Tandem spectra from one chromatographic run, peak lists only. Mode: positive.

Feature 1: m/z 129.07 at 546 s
m/z	интенсивность
112.0953	999
111.0920	103
111.0806	60
101.0712	42

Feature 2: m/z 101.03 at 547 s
m/z	интенсивность
101.0713	999
101.0349	721
101.1077	291
101.0792	156

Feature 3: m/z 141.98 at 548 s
m/z	интенсивность
100.0509	999
118.9674	541
100.0872	211
125.1073	129
113.9640	111
101.0717	67
100.9572	62
112.0870	43
111.0920	37

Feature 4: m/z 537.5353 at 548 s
m/z	интенсивность
282.2786	999
281.2945	231
299.3051	133

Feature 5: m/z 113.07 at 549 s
m/z	интенсивность
113.1074	999
113.0904	749
113.0712	518
113.0599	128
113.0837	119

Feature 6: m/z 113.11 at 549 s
m/z	интенсивность
113.1074	999
103.8942	14

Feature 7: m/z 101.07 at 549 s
m/z	интенсивность
101.0713	999
101.0348	686
101.1076	390
101.0792	133

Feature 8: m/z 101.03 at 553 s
m/z	интенсивность
101.0713	999
101.0349	785
101.1076	345
101.0791	154

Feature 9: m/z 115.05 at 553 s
m/z	интенсивность
115.0950	999
115.0501	803
115.0869	375
115.0756	313
115.1235	143

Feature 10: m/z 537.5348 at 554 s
m/z	интенсивность
282.2786	999
281.2946	225
299.3050	140

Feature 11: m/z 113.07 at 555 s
m/z	интенсивность
113.1075	999
113.0903	745
113.0713	567
113.0599	135
113.0837	115

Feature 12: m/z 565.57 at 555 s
m/z	интенсивность
282.2786	999
310.3098	979
281.2946	213
309.3258	210
299.3051	131
327.3369	124
310.3467	21

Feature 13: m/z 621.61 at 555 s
m/z	интенсивность
282.2784	999
299.3050	360
281.2942	343
211.0932	192
536.9238	29
604.7540	27
205.8025	26
309.3206	25
412.6897	25
517.8164	24
113.0526	22

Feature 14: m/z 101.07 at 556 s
m/z	интенсивность
101.0713	999
101.0349	644
101.1077	433
101.0792	156

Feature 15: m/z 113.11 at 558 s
m/z	интенсивность
113.1074	999
113.0904	710
113.0713	536
113.0837	170
113.0602	159

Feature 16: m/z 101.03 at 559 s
m/z	интенсивность
101.0713	999
101.0349	835
101.1076	260
101.0792	146

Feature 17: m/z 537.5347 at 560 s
m/z	интенсивность
282.2786	999
281.2946	233
299.3050	150

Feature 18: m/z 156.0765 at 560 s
m/z	интенсивность
110.0715	999
139.0736	254
114.0665	195
156.0799	111
139.1230	38
138.0664	22
121.0007	21

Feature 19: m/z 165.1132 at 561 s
m/z	интенсивность
165.1136	999
124.0870	547
148.0867	373
122.0713	175
125.0950	134
123.0916	128
111.0917	121
123.0669	117
107.0607	111
138.1026	89
111.0794	67
137.0595	62
121.0761	54
137.0960	53

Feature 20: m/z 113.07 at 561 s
m/z	интенсивность
113.1075	999
113.0903	836
113.0712	707
113.0835	155
113.0599	110

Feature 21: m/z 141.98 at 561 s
m/z	интенсивность
100.0509	999
118.9674	721
100.0872	198
113.9640	167
125.1074	125
100.9572	92
111.0916	50
101.0712	49
113.1076	42
112.0875	39
124.0501	20
125.0712	20

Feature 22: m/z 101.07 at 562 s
m/z	интенсивность
101.0713	999
101.0349	733
101.1077	386
101.0792	151

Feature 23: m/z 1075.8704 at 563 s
m/z	интенсивность
229.0009	999
601.4843	419
213.0062	295
214.9863	263
171.0138	248
247.0116	223
769.6725	213
281.1048	204
197.0114	197
267.0891	145
232.9955	140
325.0778	135
283.0840	129
254.9621	125

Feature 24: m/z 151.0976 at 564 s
m/z	интенсивность
151.0976	999
111.0793	677
110.0715	433
107.0858	117
124.0870	114
134.0712	113
109.0763	71
109.0649	28
109.1013	26
105.0701	25
133.1008	19
123.0800	18

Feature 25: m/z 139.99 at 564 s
m/z	интенсивность
116.9721	999
122.0714	456
123.0918	134
123.0550	54
111.0921	36
139.9879	28

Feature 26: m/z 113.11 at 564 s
m/z	интенсивность
113.1074	999
113.0904	924
113.0713	732
113.0600	212
113.0837	183

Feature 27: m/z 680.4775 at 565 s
m/z	интенсивность
495.2655	999
551.3275	374
439.2000	209
607.3965	100
671.7265	35
290.8848	32
661.2117	31
146.0615	30

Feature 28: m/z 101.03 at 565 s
m/z	интенсивность
101.0714	999
101.0350	736
101.1078	322
101.0792	149

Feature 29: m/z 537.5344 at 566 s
m/z	интенсивность
282.2788	999
281.2947	220
299.3051	128

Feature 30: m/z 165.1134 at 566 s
m/z	интенсивность
165.1135	999
124.0870	545
148.0867	311
122.0713	158
111.0919	121
123.0668	116
138.1027	101
123.0920	100
107.0607	95
125.0948	94
137.0599	60
137.0961	57
109.0765	52
119.0858	52

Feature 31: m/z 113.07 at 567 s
m/z	интенсивность
113.1075	999
113.0903	844
113.0712	667
113.0600	149

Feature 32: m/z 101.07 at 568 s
m/z	интенсивность
101.0713	999
101.0349	720
101.1076	390
101.0793	169

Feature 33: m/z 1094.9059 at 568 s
m/z	интенсивность
229.0012	999
601.4888	625
603.4858	315
213.0069	282
214.9856	267
433.2966	233
771.6741	210
602.4890	208
769.6719	208
247.0116	191
283.0847	179
197.0110	123
267.0890	117
297.1009	116

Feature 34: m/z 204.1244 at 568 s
m/z	интенсивность
204.1231	999
163.0975	465
187.0972	270
164.1055	220
162.1025	121
122.0712	116
162.9974	102
177.1127	96
136.0865	82
146.0713	73
116.9520	67
121.0764	62
123.0793	59
124.0872	58

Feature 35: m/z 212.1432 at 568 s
m/z	интенсивность
212.1430	999
181.1013	301
120.0809	243

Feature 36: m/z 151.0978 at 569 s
m/z	интенсивность
151.0977	999
111.0794	732
110.0715	463
124.0870	139
107.0858	128
134.0711	109
109.0762	93
109.1014	32
109.0649	27

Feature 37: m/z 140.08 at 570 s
m/z	интенсивность
116.9720	999
140.0817	832
122.0714	529
123.0918	146
123.0549	53
111.0920	43

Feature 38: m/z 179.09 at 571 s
m/z	интенсивность
137.0821	999
179.0924	217
162.1025	50
138.1025	50
136.0869	40
120.0558	40
110.0714	29
155.9745	25
161.0820	23
121.0762	21

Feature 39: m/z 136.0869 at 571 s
m/z	интенсивность
136.0867	999
109.0763	308
119.0604	97
109.0109	20
107.0607	17
121.0643	12
108.0892	11

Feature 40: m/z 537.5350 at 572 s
m/z	интенсивность
282.2786	999
281.2946	219
299.3050	132

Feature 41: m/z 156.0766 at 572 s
m/z	интенсивность
110.0715	999
139.0740	351
114.0664	162
156.0786	84
139.1234	29

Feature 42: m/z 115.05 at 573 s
m/z	интенсивность
115.0503	999
101.0866	58

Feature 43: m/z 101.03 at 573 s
m/z	интенсивность
101.0713	999
101.0348	727
101.1076	291
101.0792	143

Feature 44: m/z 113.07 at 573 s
m/z	интенсивность
113.1074	999
113.0905	711
113.0713	581
113.0838	124
113.0598	103

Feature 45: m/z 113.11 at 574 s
m/z	интенсивность
113.1074	999
109.9026	27

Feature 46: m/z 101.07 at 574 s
m/z	интенсивность
101.0714	999
101.0349	669
101.1076	316
101.0793	198

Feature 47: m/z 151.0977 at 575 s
m/z	интенсивность
151.0977	999
111.0793	720
110.0715	473
124.0870	147
134.0711	123
107.0858	104
109.0763	72
109.1016	38
105.0701	27
133.1010	26
109.0649	26
107.0608	22
123.0800	17

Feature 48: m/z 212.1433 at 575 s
m/z	интенсивность
212.1431	999
181.1009	354
120.0810	253
197.1321	33
170.1891	24
137.9131	21

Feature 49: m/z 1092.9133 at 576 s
m/z	интенсивность
601.4860	999
229.0007	948
769.6724	495
214.9855	320
281.1052	310
213.0060	291
247.0122	251
171.0139	208
325.0775	204
433.2969	183
197.0107	165
198.9908	97
435.2754	97
267.0891	88

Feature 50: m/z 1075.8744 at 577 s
m/z	интенсивность
229.0012	999
601.4861	453
213.0062	313
214.9849	292
769.6730	266
247.0117	263
171.0138	262
281.1055	231
267.0888	219
197.0118	181
283.0848	152
339.0931	122
240.9833	122
232.9956	117

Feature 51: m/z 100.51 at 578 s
m/z	интенсивность
100.0760	999
100.0508	150
100.1124	61
100.0397	35

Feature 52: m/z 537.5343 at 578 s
m/z	интенсивность
282.2787	999
281.2946	215
299.3050	131

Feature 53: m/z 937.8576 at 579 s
m/z	интенсивность
229.0011	999
214.9852	415
213.0061	310
247.0115	284
197.0110	184
232.9957	165
937.8641	141
198.9911	125
230.9803	76
248.9903	68
435.2736	29
217.0012	28
223.0282	25
192.9804	21

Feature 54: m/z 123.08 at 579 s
m/z	интенсивность
123.0794	999
112.0923	24

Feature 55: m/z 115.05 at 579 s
m/z	интенсивность
115.0502	999
104.0489	61

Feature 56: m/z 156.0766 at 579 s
m/z	интенсивность
110.0715	999
139.0739	210
114.0661	147
156.0798	85
115.0507	21

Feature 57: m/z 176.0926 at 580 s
m/z	интенсивность
176.0927	999
135.0665	511
136.0742	465
134.0712	250
149.0821	240
108.0559	96
135.0800	95
135.0907	52
135.0033	45
107.9669	43
165.8986	42
158.8032	42
143.0600	40

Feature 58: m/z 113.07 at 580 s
m/z	интенсивность
113.1075	999
113.0904	858
113.0713	733
113.0600	238
113.0838	136

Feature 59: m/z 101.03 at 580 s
m/z	интенсивность
101.0714	999
101.0349	799
101.1076	265
101.0792	167

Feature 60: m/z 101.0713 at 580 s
m/z	интенсивность
101.0714	999
101.0350	702
101.1077	299
101.0793	178

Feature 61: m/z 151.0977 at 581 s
m/z	интенсивность
151.0977	999
111.0793	707
110.0715	491
124.0870	159
107.0858	131
134.0711	90
109.0763	84
109.1015	37
107.0607	34
109.0647	26
133.1012	22
105.0703	21

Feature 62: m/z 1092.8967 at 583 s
m/z	интенсивность
229.0012	999
601.4844	986
213.0060	418
769.6694	404
214.9854	372
247.0120	308
267.0887	282
281.1045	268
171.0135	224
283.0858	211
254.9989	116
232.9959	111
339.0939	102
325.0762	99

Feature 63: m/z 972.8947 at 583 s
m/z	интенсивность
229.0012	999
937.8600	859
214.9866	335
213.0053	320
247.0114	258
197.0116	190
232.9958	187
198.9910	142
435.2755	65
230.9809	55
302.7590	45
449.2916	44
336.8275	41
468.0398	41

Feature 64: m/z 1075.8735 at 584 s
m/z	интенсивность
229.0014	999
601.4850	523
214.9855	412
213.0067	332
247.0118	290
281.1056	267
769.6736	227
171.0137	208
197.0112	206
267.0898	182
283.0843	168
325.0772	167
254.9987	164
232.9964	156

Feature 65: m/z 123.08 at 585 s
m/z	интенсивность
123.0793	999
123.0918	561
123.1167	124

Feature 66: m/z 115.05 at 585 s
m/z	интенсивность
115.0501	999
112.8640	54

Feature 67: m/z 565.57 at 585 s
m/z	интенсивность
310.3097	999
282.2786	986
309.3256	225
281.2946	219
299.3051	150
327.3373	109

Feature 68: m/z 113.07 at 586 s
m/z	интенсивность
113.1075	999
113.0902	859
113.0712	595
113.0601	139

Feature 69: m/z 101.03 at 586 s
m/z	интенсивность
101.0713	999
101.0349	671
101.1077	200
101.0793	171

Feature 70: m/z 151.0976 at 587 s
m/z	интенсивность
151.0977	999
111.0793	710
110.0715	471
124.0871	140
134.0712	113
107.0858	105
109.0763	75
109.1015	33
109.0650	33
105.0701	23
133.1013	21
107.0607	18
123.0800	18
123.1168	16

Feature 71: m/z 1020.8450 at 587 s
m/z	интенсивность
229.0010	999
601.4885	713
769.6744	659
213.0064	444
214.9857	362
325.0769	261
254.9624	246
267.0897	209
281.1052	128
254.9994	123
435.2776	123
197.0118	115
247.0114	110
240.9841	103

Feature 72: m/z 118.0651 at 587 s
m/z	интенсивность
100.1126	999
118.0655	688

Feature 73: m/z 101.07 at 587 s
m/z	интенсивность
101.0714	999
101.0349	647
101.1077	344
101.0793	152

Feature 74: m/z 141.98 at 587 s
m/z	интенсивность
100.0509	999
118.9675	640
100.0872	204
113.9639	129
125.1073	92
100.9569	57
111.0918	43
101.0710	43
112.0868	41
124.0869	22
113.1077	22

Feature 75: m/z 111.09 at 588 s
m/z	интенсивность
111.0919	999
110.0717	37
111.0678	19
111.0554	11
111.0443	6

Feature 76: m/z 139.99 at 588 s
m/z	интенсивность
116.9721	999
122.0714	523
123.0917	125
123.0553	47
139.9877	34
111.0921	31

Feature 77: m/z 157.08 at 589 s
m/z	интенсивность
115.9643	999
157.0838	666
133.9745	184
111.0746	43
139.1114	38
111.0920	37
148.1674	25

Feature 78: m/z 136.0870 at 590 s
m/z	интенсивность
136.0867	999
109.0763	312
119.0604	64
109.0110	40
108.0561	14
107.0609	13

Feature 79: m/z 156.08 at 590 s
m/z	интенсивность
110.0715	999
139.0738	240
114.0665	140
156.0800	98
113.1078	22
138.1021	22

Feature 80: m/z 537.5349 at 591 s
m/z	интенсивность
282.2787	999
281.2945	216
299.3049	123

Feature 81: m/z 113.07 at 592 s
m/z	интенсивность
113.0713	999
101.1270	29

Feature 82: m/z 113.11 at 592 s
m/z	интенсивность
113.1074	999
113.0904	777
113.0713	644
113.0600	147
113.0836	143

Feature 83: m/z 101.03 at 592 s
m/z	интенсивность
101.0713	999
101.0349	789
101.1077	233
101.0792	141

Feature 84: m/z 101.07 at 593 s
m/z	интенсивность
101.0713	999
101.0349	657
101.1077	310
101.0792	149

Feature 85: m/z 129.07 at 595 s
m/z	интенсивность
112.0953	999
111.0919	107
111.0811	97
101.0715	24

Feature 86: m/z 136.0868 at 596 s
m/z	интенсивность
136.0867	999
109.0763	354
119.0606	84
109.0107	40
121.0628	14
107.0605	13
125.1555	11
123.9964	11

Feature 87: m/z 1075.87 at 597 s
m/z	интенсивность
229.0011	999
601.4861	453
213.0066	336
214.9856	298
247.0110	283
769.6725	250
232.9962	214
197.0114	205
281.1045	201
171.0136	197
325.0773	196
267.0889	195
254.9985	141
254.9621	129

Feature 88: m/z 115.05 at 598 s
m/z	интенсивность
115.0946	999
115.0504	788
115.0756	305
115.0869	164
115.1229	115

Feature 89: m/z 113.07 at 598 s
m/z	интенсивность
113.1074	999
113.0904	922
113.0712	643
113.0837	166
113.0601	160

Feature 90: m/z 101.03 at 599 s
m/z	интенсивность
101.0713	999
101.0349	724
101.1076	256
101.0792	161

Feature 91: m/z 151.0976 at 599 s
m/z	интенсивность
151.0976	999
111.0793	707
110.0715	466
107.0857	148
124.0870	134
134.0711	88
109.0762	80
109.1015	35
109.0649	28
105.0703	27

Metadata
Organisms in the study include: Homo sapiens, Felis catus
Acquired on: qExactive
Study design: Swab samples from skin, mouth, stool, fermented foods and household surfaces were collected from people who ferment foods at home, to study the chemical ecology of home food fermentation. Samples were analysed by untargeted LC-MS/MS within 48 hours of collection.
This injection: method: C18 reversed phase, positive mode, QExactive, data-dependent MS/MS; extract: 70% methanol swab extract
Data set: Fermentation Festival Samples GNPS
